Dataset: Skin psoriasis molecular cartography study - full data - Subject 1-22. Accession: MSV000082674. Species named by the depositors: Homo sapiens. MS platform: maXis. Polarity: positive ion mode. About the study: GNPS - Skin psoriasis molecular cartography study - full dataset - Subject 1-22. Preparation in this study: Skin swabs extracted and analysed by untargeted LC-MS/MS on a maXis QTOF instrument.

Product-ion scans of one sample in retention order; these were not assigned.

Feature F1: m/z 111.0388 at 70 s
<peaks>
87.0037 98%
87.9985 92%
97.0267 98%
99.0086 100%
</peaks>

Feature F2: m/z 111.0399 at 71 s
<peaks>
87.0037 100%
88.0210 74%
99.0107 76%
100.0360 74%
</peaks>

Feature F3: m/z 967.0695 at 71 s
<peaks>
453.9509 19%
543.4988 19%
543.9623 19%
545.2242 25%
674.7073 16%
677.9488 11%
701.8311 18%
728.7325 9%
740.8572 23%
803.9443 19%
804.7731 16%
809.7775 3%
811.2433 28%
871.7735 12%
894.9698 13%
921.8235 14%
922.0019 100%
923.0110 58%
923.1942 11%
924.0088 28%
</peaks>

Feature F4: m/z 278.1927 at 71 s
<peaks>
116.9853 33%
118.0737 23%
121.9676 13%
148.8860 27%
150.0234 25%
191.0855 33%
233.1365 100%
254.9412 28%
261.1748 19%
278.1953 67%
</peaks>

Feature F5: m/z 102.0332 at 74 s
<peaks>
79.0195 100%
88.0242 39%
100.0360 36%
</peaks>

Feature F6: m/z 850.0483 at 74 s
<peaks>
185.0090 28%
319.9319 32%
328.9733 24%
339.9452 24%
340.9355 26%
341.0053 33%
388.8600 24%
459.7549 22%
471.9790 18%
488.9376 4%
543.9760 33%
548.7854 26%
557.8853 29%
578.9901 23%
597.8396 43%
675.8021 11%
675.9674 24%
676.9912 24%
807.9980 100%
809.0120 62%
809.0701 36%
850.0379 45%
</peaks>

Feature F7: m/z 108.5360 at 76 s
<peaks>
90.9488 25%
97.5129 32%
98.5123 100%
98.9592 4%
</peaks>

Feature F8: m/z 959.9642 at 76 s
<peaks>
131.9217 2%
159.0223 21%
534.2183 2%
552.8770 14%
566.0426 6%
624.9864 12%
700.8302 13%
720.0961 19%
749.1149 33%
780.4608 15%
806.9846 18%
810.1106 18%
824.1409 18%
843.1046 21%
852.8300 20%
863.1074 10%
885.5557 18%
896.2660 13%
911.0024 11%
948.8896 8%
957.9598 13%
959.9639 100%
</peaks>

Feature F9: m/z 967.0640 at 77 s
<peaks>
339.9414 21%
408.8563 7%
433.9551 34%
536.1222 32%
565.9764 19%
571.0529 33%
641.7915 26%
716.8085 30%
720.7524 17%
786.8383 22%
791.7699 7%
814.0705 22%
840.0193 26%
842.4929 47%
858.4473 26%
899.3098 27%
906.7831 24%
922.0109 100%
922.0883 16%
922.3539 8%
922.4868 8%
923.0423 31%
923.9666 21%
924.0343 30%
964.5446 14%
</peaks>

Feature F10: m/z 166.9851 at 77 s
<peaks>
84.9588 100%
90.9166 29%
107.0410 35%
131.0691 51%
139.9826 52%
140.0343 36%
144.9582 44%
150.1718 9%
158.9446 37%
</peaks>

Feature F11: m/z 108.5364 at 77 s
<peaks>
98.5129 100%
99.9485 39%
</peaks>

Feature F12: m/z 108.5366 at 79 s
<peaks>
91.8230 4%
96.0111 42%
98.5110 100%
98.7141 20%
</peaks>
